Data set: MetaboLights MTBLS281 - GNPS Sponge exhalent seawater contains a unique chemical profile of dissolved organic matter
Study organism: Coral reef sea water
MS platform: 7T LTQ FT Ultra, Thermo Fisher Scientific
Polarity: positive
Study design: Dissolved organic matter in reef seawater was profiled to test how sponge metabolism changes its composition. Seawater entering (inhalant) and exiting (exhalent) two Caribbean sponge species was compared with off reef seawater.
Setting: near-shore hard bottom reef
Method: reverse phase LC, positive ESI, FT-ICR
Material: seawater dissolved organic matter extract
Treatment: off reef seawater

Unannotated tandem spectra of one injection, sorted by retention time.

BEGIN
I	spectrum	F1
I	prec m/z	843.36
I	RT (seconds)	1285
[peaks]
653.272|1.00
739.243|0.77
657.333|0.73
571.256|0.71
757.626|0.55
381.218|0.53
467.211|0.52
567.248|0.51
553.149|0.47
585.322|0.45
END

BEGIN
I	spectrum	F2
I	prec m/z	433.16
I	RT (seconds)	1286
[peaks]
415.125|1.00
387.103|0.28
414.355|0.21
397.133|0.19
269.234|0.16
287.099|0.14
270.228|0.12
416.218|0.08
309.070|0.06
213.187|0.05
END

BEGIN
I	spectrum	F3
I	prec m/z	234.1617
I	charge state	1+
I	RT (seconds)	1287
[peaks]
163.025|1.00
198.165|0.96
181.115|0.70
215.987|0.58
106.970|0.16
188.156|0.16
192.074|0.15
206.039|0.14
134.945|0.11
97.103|0.09
END

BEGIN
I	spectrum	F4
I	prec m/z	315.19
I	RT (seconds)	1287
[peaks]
297.100|1.00
279.070|0.11
269.094|0.08
259.065|0.08
241.066|0.07
273.261|0.07
298.056|0.06
261.122|0.05
286.915|0.05
283.127|0.04
END

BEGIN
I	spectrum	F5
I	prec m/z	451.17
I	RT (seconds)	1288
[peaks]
433.164|1.00
432.251|0.26
415.226|0.20
405.068|0.12
407.162|0.08
414.427|0.06
387.254|0.05
393.262|0.05
388.125|0.05
406.330|0.04
END

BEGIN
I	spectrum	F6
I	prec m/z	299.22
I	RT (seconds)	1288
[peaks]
281.132|1.00
253.105|0.24
271.166|0.22
257.116|0.13
263.058|0.11
282.191|0.10
243.192|0.09
213.212|0.06
210.982|0.06
267.178|0.06
END

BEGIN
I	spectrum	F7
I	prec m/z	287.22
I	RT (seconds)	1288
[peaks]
269.137|1.00
259.035|0.16
241.023|0.13
227.156|0.12
270.205|0.11
227.936|0.08
243.215|0.07
128.073|0.06
231.199|0.05
244.123|0.05
END

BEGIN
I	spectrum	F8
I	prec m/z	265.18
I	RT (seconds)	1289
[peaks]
247.163|1.00
229.058|0.13
237.135|0.11
223.114|0.10
233.190|0.10
207.077|0.09
218.974|0.08
205.076|0.08
221.140|0.07
209.036|0.07
END

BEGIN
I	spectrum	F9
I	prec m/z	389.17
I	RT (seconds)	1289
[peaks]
345.205|1.00
295.085|0.36
371.238|0.16
134.948|0.07
251.095|0.07
343.175|0.04
353.301|0.03
361.111|0.03
END

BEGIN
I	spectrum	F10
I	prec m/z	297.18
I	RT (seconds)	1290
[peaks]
279.145|1.00
225.118|0.44
269.206|0.37
241.161|0.32
255.166|0.28
211.210|0.28
239.204|0.27
253.129|0.23
251.086|0.22
237.117|0.15
END

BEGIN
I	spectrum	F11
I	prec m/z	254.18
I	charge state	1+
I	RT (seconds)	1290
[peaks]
198.075|1.00
197.002|0.47
254.180|0.11
235.995|0.10
226.119|0.03
208.066|0.02
END

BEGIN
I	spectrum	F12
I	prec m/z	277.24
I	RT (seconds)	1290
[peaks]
259.128|1.00
150.989|0.60
132.985|0.13
231.153|0.13
249.155|0.10
89.090|0.10
235.056|0.09
217.121|0.08
220.989|0.07
241.279|0.06
END

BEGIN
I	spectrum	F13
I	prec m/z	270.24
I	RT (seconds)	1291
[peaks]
253.144|1.00
252.176|0.27
235.141|0.14
217.086|0.07
234.293|0.06
210.095|0.05
226.218|0.04
228.245|0.04
224.032|0.03
242.173|0.03
END

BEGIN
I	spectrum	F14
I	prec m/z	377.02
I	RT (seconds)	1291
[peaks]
359.132|1.00
358.114|0.37
250.099|0.24
341.022|0.17
249.158|0.12
345.066|0.10
313.215|0.09
231.137|0.09
331.097|0.08
197.033|0.07
END

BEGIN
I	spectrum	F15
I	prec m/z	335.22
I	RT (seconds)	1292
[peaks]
317.112|1.00
299.168|0.24
289.141|0.18
318.132|0.11
261.006|0.11
223.099|0.06
305.232|0.06
273.110|0.05
279.141|0.04
290.299|0.04
END

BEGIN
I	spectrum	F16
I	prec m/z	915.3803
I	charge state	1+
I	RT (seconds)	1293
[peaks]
657.214|1.00
811.323|0.91
725.322|0.79
467.310|0.59
743.282|0.58
553.239|0.51
367.178|0.36
571.359|0.35
829.460|0.31
485.099|0.27
END

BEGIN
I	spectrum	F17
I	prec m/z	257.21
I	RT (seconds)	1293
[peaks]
239.141|1.00
240.120|0.15
229.146|0.12
215.148|0.08
213.126|0.07
221.081|0.05
203.241|0.05
242.066|0.04
198.234|0.04
183.043|0.04
END

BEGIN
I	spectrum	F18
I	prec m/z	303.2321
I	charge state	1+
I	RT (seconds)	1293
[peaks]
285.171|1.00
257.134|0.18
243.170|0.13
266.874|0.07
229.146|0.06
275.252|0.05
286.347|0.04
245.041|0.04
241.010|0.03
149.094|0.03
END

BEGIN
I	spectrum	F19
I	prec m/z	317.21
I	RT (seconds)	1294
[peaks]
299.148|1.00
281.090|0.22
271.134|0.22
253.130|0.09
275.140|0.09
257.063|0.08
289.281|0.08
300.195|0.07
259.188|0.06
243.083|0.06
END

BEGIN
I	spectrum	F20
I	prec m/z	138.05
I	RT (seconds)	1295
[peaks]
95.994|1.00
110.026|0.44
120.050|0.23
82.053|0.09
111.137|0.07
69.890|0.06
97.870|0.05
120.925|0.04
95.068|0.04
60.049|0.02
END

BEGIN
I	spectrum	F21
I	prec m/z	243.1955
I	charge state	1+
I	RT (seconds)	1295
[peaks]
225.025|1.00
197.002|0.10
215.167|0.08
200.963|0.06
207.139|0.05
183.136|0.04
187.018|0.04
173.019|0.04
226.145|0.04
199.180|0.04
END

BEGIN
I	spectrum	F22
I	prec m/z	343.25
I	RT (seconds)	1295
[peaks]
325.132|1.00
307.123|0.19
297.140|0.16
240.186|0.14
311.195|0.11
326.086|0.10
299.250|0.09
300.213|0.07
261.246|0.05
281.126|0.04
END

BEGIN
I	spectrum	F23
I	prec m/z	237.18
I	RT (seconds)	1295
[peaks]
219.116|1.00
209.166|0.23
201.161|0.14
193.239|0.12
192.109|0.12
177.126|0.11
191.115|0.11
195.183|0.10
220.055|0.10
204.986|0.09
END

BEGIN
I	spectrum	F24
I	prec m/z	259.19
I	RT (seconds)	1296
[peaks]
241.058|1.00
146.916|0.75
128.935|0.31
231.017|0.14
213.130|0.08
215.075|0.07
242.139|0.07
217.123|0.06
222.989|0.05
215.972|0.04
END

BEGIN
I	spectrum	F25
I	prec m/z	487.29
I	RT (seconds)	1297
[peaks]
469.149|1.00
468.416|0.26
451.326|0.16
470.344|0.15
441.250|0.12
359.203|0.10
424.335|0.08
442.788|0.06
357.008|0.06
450.777|0.06
END

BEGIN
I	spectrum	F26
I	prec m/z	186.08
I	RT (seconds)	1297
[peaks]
167.950|1.00
143.960|0.35
125.938|0.30
138.010|0.07
140.153|0.06
158.058|0.06
130.058|0.06
123.974|0.05
142.100|0.05
169.056|0.05
END

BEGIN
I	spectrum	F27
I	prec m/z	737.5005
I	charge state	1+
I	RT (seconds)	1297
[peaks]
719.079|1.00
701.261|0.42
661.155|0.41
691.347|0.41
679.365|0.36
719.884|0.34
675.019|0.31
609.619|0.30
687.823|0.21
490.983|0.19
END

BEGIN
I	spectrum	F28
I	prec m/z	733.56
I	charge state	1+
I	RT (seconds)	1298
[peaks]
697.047|1.00
715.353|0.84
714.537|0.58
605.364|0.46
669.623|0.39
689.276|0.39
669.106|0.37
671.134|0.35
464.293|0.30
623.171|0.28
END

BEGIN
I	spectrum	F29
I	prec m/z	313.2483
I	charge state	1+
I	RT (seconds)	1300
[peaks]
131.016|1.00
113.977|0.40
295.046|0.29
112.958|0.21
267.205|0.08
277.138|0.04
285.080|0.04
296.060|0.03
269.309|0.03
257.196|0.03
END

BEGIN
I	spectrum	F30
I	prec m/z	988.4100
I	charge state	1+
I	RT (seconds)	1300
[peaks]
883.293|1.00
901.285|0.97
797.223|0.87
539.244|0.81
625.384|0.77
729.282|0.73
643.100|0.69
557.193|0.69
815.438|0.62
711.017|0.55
END

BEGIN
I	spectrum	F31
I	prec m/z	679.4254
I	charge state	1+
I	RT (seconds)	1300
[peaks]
679.423|1.00
507.316|0.32
661.211|0.11
643.407|0.06
508.434|0.05
635.427|0.04
634.736|0.04
660.671|0.03
641.050|0.02
453.033|0.02
END

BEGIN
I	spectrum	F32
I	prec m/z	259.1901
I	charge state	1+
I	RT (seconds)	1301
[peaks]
242.044|1.00
146.885|0.71
147.978|0.45
128.919|0.32
200.047|0.20
214.107|0.20
232.066|0.18
129.935|0.18
218.072|0.15
188.159|0.09
END

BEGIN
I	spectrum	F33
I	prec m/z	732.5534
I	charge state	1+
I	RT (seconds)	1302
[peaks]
713.970|1.00
714.847|0.71
723.854|0.32
697.250|0.28
696.171|0.25
680.687|0.23
638.159|0.20
624.318|0.19
586.267|0.17
700.260|0.17
END

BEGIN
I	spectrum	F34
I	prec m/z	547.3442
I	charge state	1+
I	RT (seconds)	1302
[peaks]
375.204|1.00
529.154|0.90
511.217|0.34
504.551|0.24
529.962|0.13
376.211|0.12
503.194|0.12
487.416|0.11
502.224|0.10
459.544|0.09
END

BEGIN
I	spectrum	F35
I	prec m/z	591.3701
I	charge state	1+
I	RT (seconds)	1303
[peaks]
419.167|1.00
573.155|0.47
463.166|0.30
555.110|0.10
464.230|0.10
537.015|0.09
420.320|0.09
503.258|0.08
419.684|0.06
466.904|0.06
END

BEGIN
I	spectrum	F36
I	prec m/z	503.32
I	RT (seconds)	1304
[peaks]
485.212|1.00
331.264|0.85
467.229|0.41
459.291|0.27
375.228|0.21
332.109|0.13
439.185|0.12
445.306|0.12
303.295|0.11
457.241|0.10
END

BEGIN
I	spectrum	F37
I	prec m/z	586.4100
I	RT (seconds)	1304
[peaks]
569.222|1.00
199.095|0.56
568.259|0.18
543.441|0.10
371.125|0.10
459.153|0.09
545.094|0.07
550.372|0.07
541.301|0.06
525.415|0.05
END

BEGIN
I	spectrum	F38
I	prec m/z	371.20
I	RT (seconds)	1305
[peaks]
335.168|1.00
353.145|0.19
325.121|0.05
354.202|0.04
310.271|0.03
352.147|0.03
342.987|0.02
END

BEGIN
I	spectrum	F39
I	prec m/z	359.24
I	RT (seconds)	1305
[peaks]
341.139|1.00
313.134|0.26
323.088|0.17
342.224|0.14
340.189|0.13
314.097|0.12
315.376|0.10
299.176|0.07
298.277|0.07
327.037|0.06
END

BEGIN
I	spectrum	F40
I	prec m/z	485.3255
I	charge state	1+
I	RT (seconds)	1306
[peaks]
467.176|1.00
449.180|0.47
357.241|0.11
468.013|0.09
441.220|0.07
439.236|0.07
421.412|0.05
424.755|0.05
456.914|0.04
431.140|0.04
END

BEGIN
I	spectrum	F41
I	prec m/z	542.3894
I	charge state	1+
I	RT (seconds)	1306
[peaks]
525.203|1.00
199.241|0.40
524.170|0.37
415.069|0.08
506.460|0.07
496.994|0.07
327.327|0.06
453.461|0.05
331.068|0.05
456.119|0.05
END

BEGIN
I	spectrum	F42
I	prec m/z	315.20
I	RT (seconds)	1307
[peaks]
297.072|1.00
241.117|0.15
279.087|0.12
269.225|0.09
271.167|0.08
298.078|0.07
287.144|0.07
259.062|0.05
270.241|0.05
221.172|0.04
END

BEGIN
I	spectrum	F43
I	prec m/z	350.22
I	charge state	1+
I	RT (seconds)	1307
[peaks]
332.134|1.00
296.321|0.37
304.105|0.13
333.123|0.13
291.118|0.07
252.268|0.07
314.089|0.06
305.190|0.05
331.348|0.05
278.066|0.04
END

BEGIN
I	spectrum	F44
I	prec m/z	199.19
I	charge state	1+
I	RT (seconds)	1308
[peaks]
199.186|1.00
181.034|0.42
182.029|0.15
171.018|0.14
157.086|0.13
96.939|0.11
153.135|0.10
139.132|0.07
108.027|0.07
83.881|0.06
END

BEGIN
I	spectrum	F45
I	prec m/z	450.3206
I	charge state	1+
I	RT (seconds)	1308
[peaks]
432.189|1.00
433.152|0.49
405.301|0.32
431.104|0.14
404.167|0.14
293.209|0.13
191.093|0.13
355.171|0.13
390.179|0.13
406.220|0.11
END

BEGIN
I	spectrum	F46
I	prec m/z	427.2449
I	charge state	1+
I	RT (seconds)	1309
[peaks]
409.119|1.00
410.178|0.28
230.287|0.21
391.045|0.17
408.235|0.15
269.039|0.15
381.051|0.13
383.210|0.13
369.178|0.12
226.179|0.09
END

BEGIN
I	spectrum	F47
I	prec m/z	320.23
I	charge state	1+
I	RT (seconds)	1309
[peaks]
302.068|1.00
274.123|0.26
303.050|0.09
288.150|0.08
276.158|0.08
284.318|0.07
202.212|0.06
260.034|0.06
275.072|0.05
264.241|0.05
END

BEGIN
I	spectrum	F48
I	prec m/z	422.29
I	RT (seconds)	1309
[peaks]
405.032|1.00
387.227|0.69
404.080|0.20
377.268|0.06
369.300|0.06
376.047|0.05
394.266|0.05
378.136|0.04
362.317|0.04
364.334|0.03
END

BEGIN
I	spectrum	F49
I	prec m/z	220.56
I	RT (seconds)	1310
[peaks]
202.081|1.00
203.073|0.94
204.082|0.46
178.001|0.26
176.121|0.23
179.142|0.21
174.096|0.20
193.119|0.19
175.220|0.18
177.064|0.17
END

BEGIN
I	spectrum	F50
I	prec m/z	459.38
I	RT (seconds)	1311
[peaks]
441.142|1.00
423.312|0.18
415.177|0.11
442.129|0.09
405.142|0.08
414.199|0.07
331.012|0.06
401.211|0.06
427.002|0.06
321.025|0.05
END

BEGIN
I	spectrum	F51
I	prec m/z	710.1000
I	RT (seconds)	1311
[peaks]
692.113|1.00
666.346|0.46
501.237|0.24
673.375|0.23
582.300|0.22
539.529|0.21
651.186|0.21
403.316|0.16
605.150|0.16
628.314|0.15
END

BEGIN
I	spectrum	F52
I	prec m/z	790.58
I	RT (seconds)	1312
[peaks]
772.215|1.00
734.770|0.41
772.947|0.31
230.241|0.24
349.263|0.17
384.990|0.16
710.775|0.13
727.883|0.13
746.616|0.13
773.584|0.13
END

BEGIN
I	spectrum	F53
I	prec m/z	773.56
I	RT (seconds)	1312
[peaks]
755.208|1.00
369.268|0.43
729.021|0.37
700.288|0.32
741.402|0.31
575.730|0.30
701.322|0.27
737.481|0.25
711.304|0.23
695.506|0.22
END

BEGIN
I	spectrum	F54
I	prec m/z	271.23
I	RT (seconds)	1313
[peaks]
253.151|1.00
235.118|0.90
229.158|0.18
254.106|0.15
225.060|0.14
215.157|0.14
210.941|0.13
243.107|0.11
197.163|0.08
193.122|0.07
END

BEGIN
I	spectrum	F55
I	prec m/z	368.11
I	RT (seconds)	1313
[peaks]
351.043|1.00
350.157|0.49
349.180|0.38
223.041|0.22
187.024|0.18
205.105|0.17
321.160|0.08
332.129|0.07
308.056|0.07
331.127|0.05
END

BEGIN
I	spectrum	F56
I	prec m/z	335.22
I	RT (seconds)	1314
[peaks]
317.045|1.00
288.978|0.17
299.223|0.15
195.079|0.15
275.203|0.12
318.080|0.10
207.060|0.09
307.078|0.08
293.032|0.08
271.151|0.07
END

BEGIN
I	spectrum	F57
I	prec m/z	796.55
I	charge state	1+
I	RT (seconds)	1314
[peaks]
796.552|1.00
778.288|0.05
751.660|0.02
737.245|0.02
471.795|0.02
522.169|0.02
470.157|0.01
774.802|0.01
465.183|0.01
478.315|0.01
END

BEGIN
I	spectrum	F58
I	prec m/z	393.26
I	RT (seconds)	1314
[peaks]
375.072|1.00
347.238|0.43
305.039|0.21
357.314|0.15
376.258|0.13
265.106|0.12
365.120|0.12
219.242|0.11
331.254|0.09
333.202|0.06
END

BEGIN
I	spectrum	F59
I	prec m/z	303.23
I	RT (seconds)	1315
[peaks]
285.077|1.00
257.172|0.23
226.107|0.19
243.174|0.18
275.138|0.13
267.180|0.12
286.196|0.11
261.125|0.09
227.064|0.09
229.116|0.09
END

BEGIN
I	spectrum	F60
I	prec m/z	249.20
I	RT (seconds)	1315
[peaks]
130.058|1.00
231.049|0.37
155.998|0.21
189.007|0.09
232.120|0.06
193.046|0.06
203.072|0.05
221.216|0.05
213.046|0.04
207.231|0.03
END

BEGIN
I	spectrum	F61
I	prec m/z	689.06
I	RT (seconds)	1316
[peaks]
671.106|1.00
670.200|0.59
645.365|0.48
656.175|0.27
386.406|0.24
575.017|0.24
653.182|0.19
610.133|0.19
429.494|0.17
561.407|0.17
END

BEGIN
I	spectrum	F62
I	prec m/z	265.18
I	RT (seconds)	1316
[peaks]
182.035|1.00
247.099|0.24
181.026|0.12
167.035|0.04
237.162|0.04
220.962|0.04
205.117|0.03
201.250|0.03
177.057|0.03
219.028|0.03
END

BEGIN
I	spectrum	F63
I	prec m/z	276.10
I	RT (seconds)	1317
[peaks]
258.046|1.00
230.090|0.20
248.099|0.18
257.201|0.16
259.260|0.13
232.261|0.10
241.036|0.09
218.011|0.07
233.267|0.07
220.246|0.07
END

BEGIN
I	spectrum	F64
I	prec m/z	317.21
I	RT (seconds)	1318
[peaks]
299.110|1.00
257.092|0.20
271.219|0.19
289.082|0.11
281.120|0.08
253.091|0.06
225.245|0.06
275.190|0.06
273.143|0.05
243.122|0.04
END

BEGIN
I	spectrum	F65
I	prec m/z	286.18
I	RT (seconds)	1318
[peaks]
184.031|1.00
268.118|0.34
269.130|0.15
226.069|0.13
254.289|0.11
185.003|0.08
167.079|0.07
258.058|0.05
230.209|0.05
244.261|0.04
END

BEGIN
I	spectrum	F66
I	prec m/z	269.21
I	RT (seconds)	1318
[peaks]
251.118|1.00
223.109|0.11
241.184|0.11
237.103|0.07
252.099|0.06
213.245|0.06
233.061|0.05
195.179|0.05
155.132|0.03
208.962|0.03
END

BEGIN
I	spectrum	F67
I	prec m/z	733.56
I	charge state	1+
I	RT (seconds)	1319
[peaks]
715.397|1.00
586.949|0.37
696.974|0.29
572.395|0.24
714.787|0.23
716.280|0.22
634.632|0.21
598.496|0.21
400.485|0.20
712.987|0.18
END

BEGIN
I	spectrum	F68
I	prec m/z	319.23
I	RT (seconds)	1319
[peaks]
301.062|1.00
273.130|0.18
283.083|0.15
302.236|0.07
287.062|0.07
275.205|0.04
255.183|0.04
257.016|0.04
276.154|0.04
291.095|0.04
END

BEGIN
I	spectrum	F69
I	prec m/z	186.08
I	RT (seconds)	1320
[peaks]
168.036|1.00
144.016|0.35
125.883|0.25
140.037|0.08
141.932|0.07
138.159|0.04
127.102|0.03
157.955|0.03
168.967|0.02
112.025|0.02
END

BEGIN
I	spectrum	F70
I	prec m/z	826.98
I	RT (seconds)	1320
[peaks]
809.131|1.00
709.367|0.58
365.161|0.54
817.704|0.52
808.246|0.51
577.228|0.50
571.730|0.41
739.523|0.37
310.116|0.30
573.090|0.30
END

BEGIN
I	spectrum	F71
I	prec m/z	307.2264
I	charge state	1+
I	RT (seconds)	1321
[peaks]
289.114|1.00
271.149|0.20
290.248|0.14
261.109|0.10
263.182|0.09
265.042|0.07
275.029|0.06
288.140|0.06
247.943|0.05
262.243|0.04
END

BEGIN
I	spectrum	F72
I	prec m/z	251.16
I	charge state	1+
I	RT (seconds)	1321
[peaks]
233.021|1.00
191.063|0.95
177.002|0.64
205.065|0.35
195.044|0.30
173.122|0.25
149.136|0.25
215.148|0.22
223.093|0.21
163.177|0.21
END

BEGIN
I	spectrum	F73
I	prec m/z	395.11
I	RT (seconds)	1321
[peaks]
377.048|1.00
376.294|0.30
349.110|0.18
351.146|0.12
268.228|0.12
359.289|0.10
249.151|0.09
367.093|0.08
250.267|0.06
326.863|0.06
END

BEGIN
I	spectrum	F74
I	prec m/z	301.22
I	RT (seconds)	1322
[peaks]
283.050|1.00
255.274|0.21
241.205|0.17
265.180|0.13
284.193|0.12
272.997|0.12
237.168|0.05
257.029|0.05
177.112|0.05
243.185|0.05
END

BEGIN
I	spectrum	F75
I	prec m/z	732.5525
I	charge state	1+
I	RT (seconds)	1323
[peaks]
714.315|1.00
650.927|0.81
547.258|0.76
605.283|0.62
684.208|0.40
479.032|0.35
723.099|0.34
713.507|0.32
686.397|0.32
656.605|0.32
END

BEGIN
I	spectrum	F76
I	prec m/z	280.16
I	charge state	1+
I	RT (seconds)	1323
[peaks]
166.960|1.00
167.959|0.90
149.939|0.33
148.983|0.30
262.110|0.23
263.163|0.08
220.118|0.04
234.289|0.04
245.230|0.03
219.277|0.03
END

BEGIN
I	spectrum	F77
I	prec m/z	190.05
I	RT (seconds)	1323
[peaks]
148.967|1.00
171.926|0.54
173.189|0.19
162.158|0.16
147.948|0.11
147.067|0.11
144.014|0.08
146.037|0.08
127.884|0.07
133.968|0.07
END

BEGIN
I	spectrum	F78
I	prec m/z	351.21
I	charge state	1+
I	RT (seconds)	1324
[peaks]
332.972|1.00
295.206|0.18
315.113|0.11
277.263|0.09
333.998|0.06
305.292|0.04
297.141|0.02
291.181|0.02
319.179|0.02
END

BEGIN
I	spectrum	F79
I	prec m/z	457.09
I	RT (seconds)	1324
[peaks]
439.102|1.00
421.064|0.47
438.234|0.41
329.110|0.31
311.150|0.16
293.084|0.14
411.043|0.11
312.048|0.08
413.189|0.07
394.232|0.06
END

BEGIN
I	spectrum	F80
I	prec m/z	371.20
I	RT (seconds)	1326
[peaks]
335.260|1.00
353.171|0.33
354.244|0.05
325.304|0.05
352.361|0.04
310.349|0.04
339.311|0.04
311.181|0.03
313.298|0.03
327.323|0.02
END

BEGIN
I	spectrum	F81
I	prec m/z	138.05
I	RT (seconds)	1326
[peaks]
95.985|1.00
96.955|0.45
109.965|0.37
121.013|0.24
82.042|0.14
68.978|0.12
55.952|0.04
80.941|0.03
123.034|0.03
108.860|0.02
END

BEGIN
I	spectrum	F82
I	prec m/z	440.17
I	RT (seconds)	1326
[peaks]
422.089|1.00
312.031|0.85
421.268|0.54
423.161|0.24
294.218|0.19
194.143|0.14
403.928|0.13
395.298|0.13
402.163|0.11
425.952|0.11
END

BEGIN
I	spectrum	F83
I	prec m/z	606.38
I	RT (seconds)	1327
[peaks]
506.300|1.00
488.389|0.65
588.179|0.38
392.459|0.21
569.956|0.20
571.031|0.20
561.179|0.15
507.580|0.14
489.239|0.14
589.047|0.13
END

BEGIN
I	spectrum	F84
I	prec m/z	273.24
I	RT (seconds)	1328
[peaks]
255.088|1.00
213.164|0.17
245.294|0.17
256.306|0.15
231.054|0.14
227.290|0.14
214.028|0.11
229.177|0.10
216.979|0.08
241.014|0.07
END

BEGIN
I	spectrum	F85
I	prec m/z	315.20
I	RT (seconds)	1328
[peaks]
297.115|1.00
187.097|0.58
269.163|0.30
279.260|0.23
241.060|0.20
298.006|0.13
287.232|0.12
255.160|0.12
253.037|0.09
271.164|0.07
END

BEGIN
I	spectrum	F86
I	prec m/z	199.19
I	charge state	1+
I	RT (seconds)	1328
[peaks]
180.953|1.00
157.085|0.30
182.042|0.18
170.924|0.14
153.134|0.11
111.101|0.11
98.031|0.10
184.015|0.10
139.013|0.10
97.110|0.10
END

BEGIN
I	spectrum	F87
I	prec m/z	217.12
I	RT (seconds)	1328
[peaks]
171.055|1.00
189.139|0.74
202.092|0.65
199.190|0.28
157.068|0.14
175.141|0.11
158.018|0.10
131.070|0.06
142.908|0.05
161.026|0.05
END

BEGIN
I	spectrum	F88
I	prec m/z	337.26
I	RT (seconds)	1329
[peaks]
319.049|1.00
301.363|0.18
319.982|0.10
277.229|0.09
291.242|0.09
200.969|0.07
273.051|0.06
293.139|0.05
263.254|0.05
251.030|0.05
END

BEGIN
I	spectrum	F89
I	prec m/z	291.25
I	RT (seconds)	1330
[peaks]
249.207|1.00
273.104|0.33
151.027|0.11
235.062|0.05
245.053|0.04
274.075|0.04
247.088|0.03
262.986|0.03
255.031|0.03
231.152|0.03
END

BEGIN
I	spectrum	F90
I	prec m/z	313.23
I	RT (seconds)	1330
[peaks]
295.015|1.00
267.234|0.22
296.217|0.15
253.207|0.13
277.213|0.13
280.928|0.11
271.256|0.08
130.894|0.07
269.009|0.07
251.278|0.07
END

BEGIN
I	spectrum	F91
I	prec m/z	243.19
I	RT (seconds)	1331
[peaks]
225.089|1.00
197.118|0.10
197.916|0.10
200.959|0.08
226.153|0.08
207.082|0.08
199.213|0.06
215.012|0.06
211.100|0.05
158.909|0.03
END

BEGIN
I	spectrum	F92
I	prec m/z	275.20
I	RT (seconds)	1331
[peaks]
257.047|1.00
202.064|0.31
220.163|0.30
275.203|0.19
229.275|0.18
258.045|0.14
247.123|0.13
215.232|0.12
218.877|0.10
187.964|0.08
END

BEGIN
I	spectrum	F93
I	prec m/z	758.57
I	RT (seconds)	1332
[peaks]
740.175|1.00
740.781|0.62
638.130|0.50
676.497|0.34
714.096|0.30
718.471|0.27
715.096|0.23
722.169|0.22
642.976|0.22
584.462|0.20
END

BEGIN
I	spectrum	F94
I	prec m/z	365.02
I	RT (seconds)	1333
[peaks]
238.027|1.00
347.063|0.48
346.236|0.21
237.141|0.10
319.209|0.09
219.014|0.06
318.250|0.05
337.130|0.04
320.192|0.04
329.117|0.04
END

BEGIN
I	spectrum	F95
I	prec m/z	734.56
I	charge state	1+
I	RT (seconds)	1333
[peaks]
716.236|1.00
698.361|0.55
602.637|0.45
704.085|0.34
543.130|0.29
562.370|0.28
690.465|0.25
606.015|0.24
468.375|0.24
635.329|0.23
END

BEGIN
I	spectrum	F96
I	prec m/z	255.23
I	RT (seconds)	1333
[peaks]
237.103|1.00
219.112|0.20
213.140|0.11
195.097|0.10
209.139|0.09
184.960|0.09
227.026|0.07
238.129|0.07
199.178|0.05
130.041|0.05
END

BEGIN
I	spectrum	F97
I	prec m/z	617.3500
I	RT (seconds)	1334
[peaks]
599.169|1.00
581.127|0.23
489.139|0.17
600.084|0.17
429.185|0.11
571.960|0.10
452.371|0.10
305.125|0.09
501.382|0.09
490.213|0.07
END

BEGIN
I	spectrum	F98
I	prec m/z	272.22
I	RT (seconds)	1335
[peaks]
89.935|1.00
254.058|0.36
255.073|0.12
212.009|0.06
240.191|0.06
244.209|0.05
230.115|0.04
231.077|0.04
195.089|0.04
226.211|0.03
END

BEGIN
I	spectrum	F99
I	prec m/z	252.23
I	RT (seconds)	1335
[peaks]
235.162|1.00
217.088|0.68
234.115|0.26
206.057|0.07
210.026|0.06
137.103|0.06
161.110|0.05
182.078|0.04
142.082|0.04
135.009|0.04
END

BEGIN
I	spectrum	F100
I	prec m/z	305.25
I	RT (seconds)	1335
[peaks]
287.146|1.00
269.166|0.27
163.161|0.16
288.123|0.11
245.122|0.11
259.073|0.11
231.070|0.10
261.159|0.07
262.129|0.06
248.922|0.06
END
